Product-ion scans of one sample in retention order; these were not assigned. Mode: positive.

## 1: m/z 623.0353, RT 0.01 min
mz=269.9366 height=45
mz=289.9445 height=43
mz=331.9536 height=48
mz=351.9606 height=61
mz=373.9651 height=38
mz=393.9727 height=118
mz=413.9764 height=91
mz=415.9748 height=105
mz=455.9865 height=106
mz=457.9865 height=53
mz=475.9934 height=163
mz=477.9900 height=270
mz=540.0066 height=825
mz=541.0084 height=123
mz=558.0175 height=287
mz=623.0317 height=999

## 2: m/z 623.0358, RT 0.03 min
mz=125.9911 height=35
mz=289.9433 height=46
mz=291.9388 height=34
mz=331.9538 height=77
mz=333.9495 height=36
mz=351.9596 height=50
mz=353.9596 height=35
mz=393.9711 height=160
mz=413.9769 height=109
mz=415.9738 height=108
mz=455.9875 height=171
mz=457.9827 height=50
mz=475.9943 height=151
mz=477.9891 height=294
mz=478.9850 height=42
mz=540.0056 height=720
mz=541.0081 height=98
mz=558.0161 height=227
mz=623.0316 height=999

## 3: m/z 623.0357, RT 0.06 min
mz=331.9538 height=67
mz=351.9594 height=51
mz=393.9704 height=131
mz=395.9662 height=39
mz=413.9772 height=87
mz=415.9736 height=73
mz=455.9873 height=146
mz=457.9820 height=45
mz=475.9927 height=133
mz=477.9907 height=264
mz=540.0059 height=811
mz=541.0080 height=94
mz=558.0173 height=256
mz=623.0327 height=999

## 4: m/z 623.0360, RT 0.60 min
mz=289.9449 height=39
mz=331.9552 height=60
mz=393.9709 height=104
mz=413.9789 height=82
mz=415.9722 height=88
mz=455.9904 height=89
mz=475.9932 height=129
mz=477.9873 height=231
mz=540.0057 height=763
mz=541.0080 height=96
mz=558.0156 height=196
mz=623.0309 height=999

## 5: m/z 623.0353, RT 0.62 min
mz=289.9443 height=46
mz=331.9547 height=50
mz=351.9647 height=49
mz=353.9561 height=44
mz=393.9684 height=146
mz=413.9779 height=88
mz=415.9729 height=96
mz=455.9860 height=137
mz=457.9875 height=53
mz=475.9945 height=171
mz=477.9898 height=288
mz=540.0047 height=811
mz=541.0072 height=87
mz=558.0164 height=249
mz=623.0320 height=999

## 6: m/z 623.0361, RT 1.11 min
mz=289.9418 height=40
mz=331.9536 height=71
mz=351.9570 height=44
mz=393.9731 height=147
mz=395.9647 height=39
mz=413.9749 height=108
mz=415.9729 height=124
mz=455.9890 height=170
mz=457.9843 height=52
mz=475.9934 height=145
mz=477.9886 height=334
mz=478.9845 height=37
mz=540.0060 height=867
mz=541.0085 height=100
mz=558.0173 height=255
mz=623.0324 height=999

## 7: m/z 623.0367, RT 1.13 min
mz=289.9450 height=38
mz=331.9532 height=102
mz=351.9604 height=47
mz=353.9594 height=39
mz=393.9702 height=142
mz=413.9767 height=92
mz=415.9755 height=88
mz=455.9879 height=158
mz=457.9855 height=44
mz=475.9949 height=160
mz=477.9889 height=303
mz=478.9857 height=40
mz=540.0064 height=876
mz=541.0077 height=71
mz=558.0162 height=256
mz=623.0319 height=999

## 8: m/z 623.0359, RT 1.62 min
mz=289.9447 height=54
mz=331.9551 height=76
mz=351.9619 height=71
mz=393.9690 height=173
mz=395.9669 height=47
mz=413.9773 height=122
mz=415.9712 height=98
mz=455.9864 height=151
mz=457.9850 height=64
mz=475.9947 height=168
mz=477.9905 height=346
mz=478.9860 height=44
mz=494.0058 height=41
mz=540.0053 height=999
mz=541.0104 height=112
mz=558.0146 height=295
mz=559.0150 height=44
mz=623.0322 height=950

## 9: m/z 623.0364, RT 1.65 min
mz=289.9421 height=47
mz=331.9525 height=82
mz=351.9601 height=53
mz=393.9707 height=145
mz=413.9751 height=83
mz=415.9738 height=112
mz=455.9887 height=162
mz=457.9830 height=62
mz=475.9949 height=116
mz=477.9885 height=308
mz=540.0054 height=756
mz=541.0068 height=120
mz=558.0167 height=241
mz=623.0295 height=999

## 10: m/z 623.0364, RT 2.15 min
mz=125.9924 height=38
mz=269.9384 height=42
mz=287.9462 height=49
mz=289.9431 height=43
mz=290.9267 height=38
mz=331.9546 height=110
mz=351.9629 height=85
mz=353.9551 height=39
mz=393.9708 height=180
mz=413.9780 height=110
mz=415.9728 height=140
mz=416.9708 height=41
mz=455.9883 height=182
mz=456.9899 height=39
mz=457.9877 height=42
mz=475.9955 height=216
mz=477.9895 height=370
mz=540.0068 height=991
mz=541.0103 height=133
mz=558.0174 height=311
mz=559.0186 height=49
mz=623.0327 height=999

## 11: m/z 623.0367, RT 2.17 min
mz=331.9560 height=55
mz=351.9603 height=48
mz=353.9556 height=43
mz=393.9689 height=101
mz=395.9670 height=39
mz=413.9768 height=74
mz=415.9750 height=103
mz=455.9891 height=137
mz=457.9829 height=43
mz=475.9962 height=154
mz=477.9888 height=255
mz=478.9969 height=45
mz=540.0057 height=784
mz=541.0054 height=85
mz=558.0187 height=223
mz=623.0325 height=999

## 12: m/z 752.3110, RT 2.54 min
mz=125.0589 height=364
mz=129.0526 height=187
mz=131.1216 height=41
mz=143.0698 height=80
mz=145.1322 height=44
mz=185.0826 height=53
mz=203.0921 height=369
mz=235.1693 height=110
mz=339.1335 height=53
mz=363.2139 height=72
mz=365.1031 height=45
mz=381.2252 height=999
mz=382.2270 height=168
mz=383.2267 height=45
mz=707.3146 height=67
mz=713.1573 height=41
mz=742.7411 height=39
mz=750.2867 height=52
mz=750.3457 height=43

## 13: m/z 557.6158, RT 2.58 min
mz=86.0973 height=77
mz=87.0540 height=65
mz=88.0393 height=159
mz=116.0696 height=78
mz=141.1014 height=98
mz=155.1167 height=174
mz=175.1204 height=129
mz=183.1112 height=223
mz=184.0431 height=75
mz=200.1398 height=999
mz=201.1235 height=61
mz=213.0726 height=67
mz=213.1242 height=103
mz=228.1337 height=424
mz=247.0634 height=57
mz=274.1901 height=64
mz=356.1945 height=79
mz=438.1396 height=68
mz=450.7551 height=211
mz=451.2491 height=112
mz=508.2639 height=108
mz=508.7653 height=107

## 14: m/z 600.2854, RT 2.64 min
mz=148.0611 height=234
mz=159.0785 height=238
mz=187.0768 height=176
mz=201.1214 height=270
mz=229.1193 height=213
mz=261.1439 height=268
mz=272.1285 height=187
mz=298.1449 height=206
mz=316.1611 height=268
mz=326.1391 height=180
mz=326.1733 height=213
mz=344.1495 height=999
mz=387.1883 height=176
mz=411.2206 height=264
mz=427.1783 height=180
mz=429.2323 height=386
mz=457.2284 height=449
mz=470.2342 height=291
mz=488.2377 height=229
mz=491.1997 height=911
mz=501.2689 height=259
mz=597.2928 height=173

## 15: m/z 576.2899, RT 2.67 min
mz=86.0956 height=999
mz=102.0532 height=232
mz=110.0697 height=229
mz=129.1054 height=211
mz=153.0992 height=211
mz=175.1153 height=344
mz=183.1117 height=323
mz=185.0916 height=241
mz=187.1076 height=284
mz=201.1269 height=643
mz=215.1433 height=589
mz=229.1235 height=447
mz=231.0637 height=353
mz=249.1592 height=410
mz=256.0883 height=223
mz=303.1697 height=260
mz=312.1542 height=226
mz=316.1489 height=250
mz=344.1408 height=972
mz=408.1710 height=214
mz=429.2379 height=323
mz=445.1898 height=314

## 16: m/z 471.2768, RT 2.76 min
mz=84.0799 height=131
mz=86.0963 height=833
mz=116.0730 height=161
mz=199.1802 height=999
mz=200.1807 height=190
mz=201.1224 height=230
mz=212.1039 height=138
mz=227.1748 height=300
mz=229.1202 height=202
mz=231.0601 height=230
mz=245.0742 height=362
mz=247.1281 height=141
mz=255.1505 height=176
mz=296.1975 height=171
mz=344.1421 height=213
mz=352.1981 height=459
mz=357.2862 height=182
mz=362.1571 height=554
mz=367.2330 height=150
mz=369.2229 height=373
mz=429.2329 height=146
mz=456.2654 height=118

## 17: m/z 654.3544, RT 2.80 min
mz=86.0979 height=32
mz=126.0549 height=74
mz=183.1511 height=37
mz=185.0919 height=34
mz=204.0882 height=62
mz=226.1182 height=35
mz=312.1917 height=47
mz=417.1721 height=34
mz=480.2857 height=35
mz=521.7994 height=47
mz=530.7964 height=81
mz=531.2985 height=54
mz=546.2878 height=36
mz=572.3182 height=49
mz=572.8181 height=47
mz=581.3221 height=999
mz=581.8236 height=602
mz=582.3245 height=205
mz=582.8208 height=80
mz=602.3224 height=42
mz=651.2572 height=50
mz=652.2656 height=57

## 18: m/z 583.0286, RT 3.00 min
mz=87.1011 height=252
mz=136.0749 height=335
mz=173.1310 height=218
mz=187.1080 height=220
mz=200.1362 height=244
mz=215.1360 height=258
mz=227.1793 height=213
mz=229.1553 height=321
mz=298.1365 height=279
mz=336.6559 height=542
mz=339.1653 height=260
mz=343.1940 height=303
mz=351.0645 height=231
mz=374.1987 height=295
mz=419.2110 height=282
mz=473.1877 height=308
mz=516.2195 height=999
mz=517.2169 height=449
mz=543.7594 height=228
mz=558.0161 height=335
mz=569.3362 height=282
mz=580.2872 height=268

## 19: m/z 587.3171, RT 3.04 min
mz=70.0648 height=54
mz=86.0979 height=47
mz=120.0800 height=48
mz=230.1129 height=24
mz=233.1645 height=251
mz=234.1681 height=37
mz=261.1588 height=142
mz=262.1650 height=37
mz=362.1531 height=68
mz=408.7032 height=24
mz=427.1809 height=28
mz=429.1769 height=24
mz=457.2353 height=999
mz=457.7376 height=384
mz=458.2419 height=152
mz=458.7562 height=36
mz=531.2668 height=31
mz=560.7999 height=29
mz=569.1304 height=32
mz=584.2451 height=61
mz=584.4570 height=73
mz=585.4687 height=31

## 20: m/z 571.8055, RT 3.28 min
mz=86.0962 height=159
mz=120.0839 height=58
mz=144.0756 height=54
mz=172.0722 height=443
mz=175.1174 height=61
mz=187.1081 height=604
mz=229.1222 height=86
mz=240.1335 height=148
mz=257.1598 height=105
mz=268.1292 height=57
mz=272.1721 height=75
mz=285.1566 height=142
mz=352.1943 height=63
mz=369.2239 height=999
mz=370.2272 height=159
mz=372.2162 height=53
mz=383.1602 height=114
mz=400.1802 height=122
mz=420.7316 height=81
mz=497.2852 height=462
mz=498.2865 height=146
mz=530.2232 height=57

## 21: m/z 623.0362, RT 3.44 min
mz=120.0799 height=40
mz=187.1434 height=142
mz=213.1227 height=41
mz=215.1372 height=54
mz=331.9563 height=54
mz=393.9722 height=130
mz=413.9753 height=73
mz=415.9749 height=72
mz=455.9895 height=106
mz=457.9820 height=40
mz=475.9945 height=157
mz=477.9891 height=281
mz=540.0070 height=741
mz=541.0083 height=105
mz=558.0163 height=253
mz=623.0320 height=999

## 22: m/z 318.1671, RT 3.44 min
mz=96.0814 height=126
mz=120.0827 height=94
mz=124.0755 height=329
mz=150.0906 height=145
mz=152.0698 height=141
mz=168.1037 height=67
mz=180.1026 height=999
mz=181.1086 height=141
mz=188.0670 height=85
mz=188.1688 height=70
mz=194.0818 height=173
mz=195.0883 height=190
mz=225.1511 height=75
mz=241.0949 height=434
mz=256.0961 height=132
mz=257.1627 height=78
mz=264.0964 height=64
mz=283.1104 height=71
mz=284.1312 height=68
mz=301.1546 height=157
mz=315.6591 height=141
mz=316.2956 height=101

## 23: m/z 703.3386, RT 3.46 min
mz=86.0968 height=94
mz=229.1520 height=89
mz=245.1314 height=80
mz=297.1789 height=74
mz=344.1443 height=100
mz=360.1619 height=116
mz=362.1026 height=572
mz=363.1026 height=91
mz=365.1878 height=91
mz=366.1921 height=74
mz=399.1874 height=258
mz=447.1889 height=211
mz=475.1860 height=999
mz=476.1871 height=120
mz=477.1958 height=80
mz=560.2752 height=375
mz=562.2840 height=91
mz=588.2668 height=376
mz=589.2681 height=148
mz=699.3642 height=430
mz=700.3681 height=560
mz=701.3766 height=107

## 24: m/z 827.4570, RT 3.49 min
mz=86.0965 height=103
mz=213.0844 height=81
mz=342.1288 height=696
mz=359.1638 height=98
mz=413.2101 height=152
mz=431.2479 height=94
mz=441.1963 height=801
mz=442.2045 height=197
mz=512.2330 height=132
mz=526.2503 height=184
mz=554.2817 height=364
mz=555.2828 height=96
mz=580.3200 height=108
mz=597.3234 height=193
mz=598.3245 height=186
mz=625.3171 height=999
mz=626.3228 height=270
mz=643.3316 height=666
mz=644.3345 height=270
mz=738.4139 height=400
mz=739.4066 height=202
mz=827.4489 height=538

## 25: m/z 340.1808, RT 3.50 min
mz=84.0835 height=70
mz=109.0640 height=55
mz=120.0791 height=102
mz=124.0748 height=93
mz=133.0844 height=67
mz=136.0768 height=97
mz=164.0709 height=293
mz=165.0750 height=238
mz=177.1143 height=70
mz=180.0990 height=154
mz=181.0514 height=83
mz=182.0773 height=121
mz=183.0839 height=67
mz=196.0916 height=59
mz=207.0599 height=66
mz=228.1586 height=57
mz=279.0157 height=56
mz=330.0247 height=51
mz=332.2088 height=54
mz=337.6696 height=226
mz=338.1764 height=109
mz=340.1781 height=999

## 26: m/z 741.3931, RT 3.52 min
mz=133.0882 height=6
mz=741.3890 height=999

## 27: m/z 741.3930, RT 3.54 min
mz=89.0611 height=5
mz=741.3876 height=999

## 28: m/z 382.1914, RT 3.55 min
mz=69.0339 height=31
mz=87.1022 height=13
mz=89.0607 height=17
mz=111.0434 height=26
mz=120.0792 height=30
mz=124.0726 height=20
mz=133.0834 height=21
mz=164.0709 height=15
mz=166.0856 height=16
mz=180.1016 height=77
mz=181.1055 height=19
mz=303.1719 height=28
mz=305.1556 height=15
mz=331.1701 height=17
mz=347.1670 height=17
mz=349.1836 height=22
mz=357.6689 height=29
mz=375.1990 height=24
mz=379.1735 height=13
mz=379.6776 height=51
mz=380.1849 height=19
mz=382.1890 height=999

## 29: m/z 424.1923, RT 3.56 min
mz=120.0801 height=34
mz=124.0754 height=202
mz=180.1019 height=999
mz=181.1037 height=122
mz=303.1697 height=82

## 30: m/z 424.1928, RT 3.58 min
mz=70.0651 height=26
mz=86.0956 height=36
mz=96.0818 height=27
mz=124.0764 height=196
mz=136.1079 height=20
mz=147.1107 height=20
mz=166.0867 height=29
mz=180.1024 height=999
mz=181.1059 height=140
mz=205.0868 height=21
mz=208.0941 height=26
mz=227.1079 height=21
mz=295.9694 height=21
mz=303.1702 height=50

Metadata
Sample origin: Homo sapiens
Mass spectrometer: maXis
Preparation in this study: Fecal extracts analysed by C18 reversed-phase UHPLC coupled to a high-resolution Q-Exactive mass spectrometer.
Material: feces
Clinical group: Crohn's disease
Study: IBD Severity Part 2 Human Samples
